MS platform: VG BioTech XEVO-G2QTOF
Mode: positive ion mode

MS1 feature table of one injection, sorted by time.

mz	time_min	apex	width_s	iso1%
145.925	0.07	1.2e2	1	-
147.928	0.07	2.0e2	1	-
161.967	0.08	1.7e2	2	-
145.932	0.08	1.7e2	2	-
112.957	0.09	1.3e2	2	-
139.964	0.10	2.3e2	2	-
149.933	0.12	1.5e2	2	-
142.959	0.12	2.3e2	7	-
107.950	0.13	2.5e2	5	-
117.938	0.13	2.0e2	3	-
145.954	0.13	1.4e2	4	-
130.010	0.14	2.6e2	5	-
139.968	0.14	1.4e2	2	-
163.935	0.14	1.3e2	2	-
163.945	0.15	1.5e2	4	-
143.959	0.15	3.9e2	5	-
145.929	0.16	2.2e2	7	-
149.930	0.20	1.6e2	3	-
171.995	0.22	2.4e2	2	-
106.990	0.22	1.3e2	2	-
184.981	0.23	1.4e2	2	-
142.961	0.25	1.6e2	4	-
117.931	0.26	1.6e2	2	-
143.963	0.27	1.4e2	4	-
163.940	0.27	3.0e2	9	-
156.965	0.27	1.6e2	7	-
161.968	0.27	1.6e2	3	-
153.125	0.27	1.6e2	7	-
139.964	0.28	1.8e2	5	-
102.015	0.28	1.3e2	2	-
201.959	0.28	1.3e2	2	-
130.005	0.29	2.3e2	5	-
171.993	0.29	1.5e2	2	-
159.966	0.30	3.5e2	6	-
118.941	0.30	2.4e2	4	-
117.935	0.30	2.7e2	2	-
182.979	0.31	2.4e2	3	-
96.961	0.32	2.2e2	3	-
149.930	0.32	1.3e2	7	-
182.962	0.32	1.6e2	4	-
145.928	0.35	2.4e2	6	-
107.949	0.35	1.9e2	3	-
147.929	0.37	1.4e2	2	-
142.960	0.38	1.7e2	1	-
154.968	0.38	1.2e2	2	-
97.964	0.38	1.2e2	2	-
117.936	0.39	1.6e2	2	-
159.966	0.39	3.0e2	6	-
97.968	0.40	2.8e2	3	-
145.953	0.40	2.0e2	2	-
161.966	0.41	1.2e2	2	-
130.008	0.41	2.4e2	5	-
117.936	0.41	1.9e2	1	-
102.012	0.42	1.3e2	7	-
107.951	0.42	1.5e2	5	-
145.956	0.42	1.4e2	2	-
142.960	0.43	2.2e2	2	-
147.931	0.43	1.9e2	4	-
117.932	0.43	1.8e2	2	-
184.980	0.43	2.1e2	4	-
223.061	0.44	1.4e2	2	-
139.962	0.44	2.1e2	3	-
149.930	0.44	2.0e2	1	-
145.931	0.44	1.9e2	3	-
186.985	0.45	1.6e2	4	-
159.971	0.46	2.1e2	4	-
142.963	0.46	1.9e2	6	-
153.125	0.46	1.4e2	3	-
107.950	0.47	1.8e2	7	-
145.953	0.47	1.3e2	4	-
186.980	0.47	1.2e2	4	-
145.958	0.47	1.4e2	4	-
113.963	0.50	4.1e2	20	-
143.957	0.50	3.3e2	5	-
159.963	0.50	2.8e2	3	19
184.985	0.51	1.4e2	7	-
97.970	0.51	1.8e2	3	-
159.967	0.52	2.6e2	2	-
118.945	0.52	1.5e2	5	-
117.938	0.52	1.8e2	2	-
182.982	0.53	4.8e2	2	-
156.965	0.53	2.0e2	4	-
139.960	0.54	1.6e2	3	-
142.960	0.56	2.2e2	5	-
97.967	0.56	1.8e2	3	-
139.965	0.56	1.4e2	3	-
156.967	0.57	1.3e2	2	-
135.945	0.58	6.2e2	10	-
130.006	0.58	2.6e2	1	-
182.965	0.58	1.6e2	3	-
158.003	0.60	4.7e2	7	-
186.950	0.60	3.4e2	2	-
163.940	0.61	3.4e2	6	-
159.967	0.61	3.4e2	5	-
145.927	0.61	2.2e2	4	-
145.953	0.61	1.4e2	2	-
153.129	0.63	1.3e2	7	-
130.010	0.66	2.2e2	4	-
96.960	0.66	2.6e2	4	-
182.984	0.67	2.4e2	7	-
145.931	0.67	1.9e2	1	-
149.927	0.67	1.5e2	2	-
146.935	0.67	1.3e2	4	-
147.930	0.68	1.4e2	6	-
184.989	0.68	1.2e2	5	-
140.995	0.68	1.2e2	2	-
159.964	0.68	1.6e2	2	-
158.014	0.73	3.0e2	5	-
228.971	0.75	4.4e2	5	-
125.988	0.75	4.3e2	7	-
116.988	0.75	4.0e2	6	-
107.001	0.75	3.8e2	7	-
106.004	0.75	3.4e2	6	-
84.960	0.79	5.8e2	5	-
81.033	0.87	5.0e2	4	-
142.085	0.87	3.6e2	9	-
176.091	0.89	3.9e2	12	-
490.177	0.93	5.1e2	9	-
146.117	0.94	4.0e2	7	-
135.064	0.94	3.4e2	5	-
129.020	0.94	1.8e2	5	-
207.054	0.94	1.8e2	8	-
174.039	0.96	6.4e2	5	-
117.054	0.96	6.4e2	6	-
158.117	0.96	6.1e2	6	-
350.145	0.96	6.0e2	4	-
143.034	0.96	5.8e2	10	-
205.118	0.96	5.4e2	4	-
545.138	0.96	4.5e2	4	-
99.044	0.96	4.5e2	9	-
188.126	0.96	4.5e2	8	-
166.087	0.96	4.4e2	3	-
476.161	0.96	4.3e2	6	-
101.023	0.96	4.2e2	6	-
101.059	0.96	3.8e2	5	-
355.106	0.96	3.8e2	3	-
215.137	0.96	3.7e2	7	-
285.115	0.96	3.6e2	5	-
133.049	0.96	3.0e2	9	-
222.097	0.96	2.5e2	6	-
423.092	0.96	2.3e2	5	-
87.043	0.96	2.3e2	10	-
367.102	0.96	2.0e2	5	-
1190.447	0.96	1.8e2	4	-
518.178	0.96	1.6e2	7	-
128.070	0.98	6.4e2	4	-
163.058	0.98	6.2e2	10	-
199.067	0.98	5.2e2	5	-
134.043	0.98	4.0e2	7	-
659.178	0.98	3.9e2	4	-
645.165	0.98	3.8e2	5	-
154.085	0.98	3.4e2	4	-
241.072	0.98	2.0e2	7	-
837.117	0.98	1.9e2	5	-
361.051	0.98	1.8e2	6	-
203.055	0.98	1.5e2	12	-
305.030	0.98	1.4e2	9	-
365.102	1.00	4.4e2	6	-
137.060	1.00	3.1e2	4	-
561.044	1.00	3.0e2	8	-
72.081	1.00	2.5e2	6	-
199.059	1.00	2.3e2	3	-
151.036	1.00	1.8e2	11	-
277.032	1.01	5.6e2	5	-
517.008	1.01	5.0e2	4	-
143.125	1.01	2.0e2	5	-
442.966	1.01	1.9e2	6	-
275.992	1.02	4.4e2	6	-
115.036	1.06	5.1e2	4	-
352.143	1.06	3.2e2	7	-
161.042	1.06	2.7e2	9	-
144.982	1.06	1.4e2	8	-
230.992	1.06	2.4e2	4	-
479.036	1.06	1.3e2	5	-
495.016	1.07	2.8e2	8	-
308.082	1.07	1.9e2	4	-
131.033	1.07	2.4e2	2	-
543.128	1.07	1.9e2	3	-
202.144	1.08	2.6e2	2	-
210.920	1.08	2.2e2	3	-
101.021	1.08	1.9e2	2	-
172.059	1.09	4.5e2	8	12
405.010	1.09	4.4e2	10	-
206.101	1.09	2.2e2	2	-
202.946	1.09	2.1e2	3	-
259.963	1.10	2.8e2	2	-
307.075	1.10	1.6e2	3	-
275.123	1.10	1.2e2	3	-
396.027	1.10	2.7e2	3	-
172.975	1.10	2.5e2	6	-
285.912	1.10	2.1e2	3	-
202.139	1.10	1.8e2	2	-
216.965	1.11	1.9e2	4	-
259.957	1.11	2.5e2	2	-
205.950	1.11	2.2e2	4	-
142.049	1.11	1.9e2	2	-
352.143	1.11	1.6e2	2	-
275.071	1.11	1.3e2	8	-
175.022	1.12	2.6e2	3	-
205.953	1.12	2.5e2	5	-
171.030	1.12	2.3e2	3	-
101.024	1.12	2.2e2	2	-
308.094	1.12	2.8e2	2	-
307.097	1.12	2.3e2	4	-
113.022	1.12	1.3e2	1	-
241.149	1.12	1.2e2	1	-
157.015	1.13	4.9e2	3	-
157.050	1.13	1.6e2	2	-
151.037	1.13	1.5e2	2	-
188.052	1.13	1.3e2	2	-
210.933	1.13	1.7e2	2	-
172.094	1.13	1.5e2	8	-
463.054	1.13	1.3e2	3	-
335.073	1.13	5.0e2	3	-
202.142	1.13	2.7e2	4	-
210.926	1.13	2.5e2	2	-
352.042	1.13	1.7e2	2	-
305.025	1.13	1.6e2	2	-
256.083	1.13	1.5e2	1	-
131.032	1.13	1.3e2	2	-
181.053	1.14	1.8e2	7	-
361.059	1.14	1.7e2	2	-
160.099	1.14	1.6e2	2	-
349.956	1.14	1.5e2	2	-
174.038	1.14	1.4e2	2	-
115.039	1.15	5.4e2	4	-
133.142	1.15	1.6e2	1	-
405.007	1.15	3.2e2	3	-
308.089	1.15	2.7e2	2	-
199.065	1.15	2.2e2	5	-
188.128	1.15	2.0e2	1	-
204.088	1.15	1.6e2	2	-
284.137	1.15	1.2e2	3	-
127.036	1.15	3.7e2	1	-
131.035	1.15	2.3e2	1	-
307.102	1.15	2.1e2	3	-
261.036	1.15	2.1e2	4	-
151.033	1.16	2.2e2	4	-
110.008	1.16	2.1e2	2	-
275.064	1.16	1.9e2	1	-
186.040	1.16	1.4e2	3	-
128.950	1.16	4.4e2	10	-
203.002	1.16	2.2e2	1	-
186.957	1.16	1.8e2	6	-
179.985	1.16	1.3e2	1	-
160.057	1.17	5.2e2	2	-
202.952	1.17	3.8e2	1	-
241.156	1.17	2.1e2	5	-
463.068	1.17	1.3e2	2	-
127.038	1.17	4.1e2	2	-
85.028	1.17	1.8e2	3	-
308.093	1.17	1.4e2	1	-
175.077	1.17	1.3e2	6	-
232.119	1.17	1.2e2	2	-
337.087	1.17	3.1e2	1	-
335.063	1.17	2.0e2	1	-
275.989	1.17	2.0e2	1	-
199.059	1.17	1.5e2	1	-
203.057	1.17	1.2e2	1	-
172.056	1.17	1.2e2	2	-
130.966	1.18	5.8e2	9	-
128.069	1.18	5.7e2	5	-
198.151	1.18	4.9e2	2	-
210.922	1.18	2.8e2	2	-
277.027	1.18	2.6e2	1	-
405.013	1.18	2.3e2	4	-
275.995	1.18	2.1e2	2	-
229.152	1.18	1.6e2	7	-
160.060	1.18	3.4e2	4	-
193.928	1.18	2.0e2	2	-
172.978	1.18	1.8e2	4	-
130.085	1.18	1.4e2	2	-
109.026	1.18	1.3e2	1	-
202.949	1.18	4.9e2	1	-
352.141	1.18	2.2e2	4	-
144.099	1.18	1.7e2	3	-
162.075	1.18	1.5e2	5	-
275.065	1.18	1.3e2	3	-
150.058	1.18	1.3e2	1	-
188.092	1.18	1.2e2	1	-
198.146	1.19	2.9e2	4	-
113.964	1.19	2.4e2	2	-
171.031	1.19	1.7e2	4	-
344.074	1.19	1.5e2	2	-
72.082	1.19	2.3e2	3	-
259.951	1.19	1.6e2	4	-
97.027	1.19	1.4e2	5	-
182.987	1.19	1.4e2	1	-
145.049	1.19	3.2e2	3	-
357.928	1.19	1.2e2	4	-
263.050	1.20	4.1e2	2	-
96.961	1.20	1.4e2	6	-
345.085	1.20	1.2e2	4	-
143.958	1.20	1.4e2	3	-
133.050	1.23	1.3e2	3	-
128.017	1.23	1.6e2	6	-
179.983	1.23	1.4e2	5	-
259.956	1.23	1.4e2	2	-
146.117	1.24	4.1e2	3	-
127.040	1.24	2.7e2	3	-
210.919	1.24	1.4e2	3	-
146.092	1.24	4.0e2	4	-
110.006	1.24	2.8e2	3	-
144.100	1.24	2.5e2	2	-
188.088	1.24	1.7e2	2	-
381.081	1.25	4.7e2	3	-
186.956	1.25	1.3e2	1	-
263.018	1.25	4.4e2	4	-
138.057	1.25	1.5e2	2	-
308.084	1.25	1.4e2	2	-
127.037	1.25	2.2e2	1	-
275.996	1.25	1.9e2	4	-
381.069	1.25	1.8e2	2	-
405.003	1.25	1.5e2	4	-
189.047	1.25	1.4e2	1	-
109.029	1.25	1.4e2	3	-
151.038	1.26	1.2e2	1	-
352.048	1.26	2.2e2	1	-
98.986	1.26	1.9e2	2	-
204.087	1.27	4.2e2	1	-
101.025	1.27	1.3e2	3	-
463.056	1.27	1.2e2	1	-
130.007	1.27	2.0e2	3	-
186.075	1.27	1.8e2	3	-
161.054	1.27	1.8e2	5	-
101.059	1.28	3.3e2	2	-
153.076	1.28	2.5e2	2	-
285.110	1.28	1.6e2	2	-
222.095	1.28	1.4e2	3	-
153.127	1.28	1.2e2	8	-
166.085	1.29	5.9e2	4	-
204.121	1.29	3.0e2	3	-
137.080	1.29	2.0e2	2	-
419.071	1.29	1.7e2	3	-
451.018	1.29	1.4e2	2	-
322.039	1.29	1.4e2	3	-
144.102	1.29	1.2e2	3	-
307.077	1.29	5.2e2	3	-
350.029	1.29	3.6e2	4	-
127.038	1.29	3.0e2	4	-
145.052	1.29	2.7e2	4	-
176.093	1.29	2.3e2	3	-
146.164	1.29	1.8e2	4	-
119.070	1.29	1.5e2	3	-
308.109	1.29	1.2e2	4	-
70.066	1.30	1.9e2	2	-
377.044	1.30	1.9e2	4	-
645.162	1.30	1.8e2	3	-
172.060	1.30	1.5e2	6	-
158.115	1.30	1.4e2	3	-
150.055	1.31	3.1e2	3	-
202.956	1.31	1.8e2	3	-
141.019	1.31	1.4e2	4	-
348.077	1.31	1.2e2	3	-
337.082	1.31	5.1e2	3	-
277.034	1.31	4.5e2	9	-
182.084	1.31	2.0e2	3	-
101.021	1.31	1.6e2	2	-
202.144	1.31	1.6e2	3	-
130.964	1.32	3.6e2	6	-
116.070	1.32	2.3e2	5	-
290.009	1.32	2.1e2	6	-
133.049	1.32	2.1e2	8	-
188.056	1.32	1.8e2	3	-
145.045	1.32	1.7e2	2	-
97.027	1.32	1.5e2	8	-
160.047	1.32	1.4e2	8	-
142.124	1.33	5.9e2	3	17
345.091	1.33	2.7e2	1	-
177.038	1.33	2.5e2	4	-
181.050	1.33	1.9e2	2	-
133.031	1.33	1.9e2	2	-
183.065	1.33	1.5e2	2	-
188.127	1.33	3.6e2	6	-
158.003	1.33	1.9e2	3	-
150.058	1.34	3.6e2	2	-
229.151	1.34	3.8e2	2	-
201.955	1.34	3.0e2	7	-
142.087	1.34	1.7e2	8	-
130.088	1.34	1.3e2	5	-
172.976	1.35	3.1e2	1	-
231.099	1.35	2.2e2	2	-
332.021	1.35	1.8e2	1	-
382.084	1.35	1.6e2	5	-
127.035	1.35	1.6e2	5	-
117.054	1.35	3.4e2	4	-
263.012	1.35	2.8e2	4	-
169.038	1.35	2.4e2	4	-
150.054	1.35	2.1e2	3	-
99.042	1.35	2.0e2	4	-
335.942	1.35	1.8e2	4	-
307.089	1.36	2.9e2	4	-
169.034	1.36	2.3e2	4	-
85.029	1.36	2.2e2	3	-
640.241	1.36	2.1e2	5	-
183.068	1.36	2.0e2	3	-
161.045	1.36	1.7e2	7	-
138.053	1.36	1.4e2	4	-
109.026	1.36	1.3e2	6	-
397.052	1.36	1.2e2	3	-
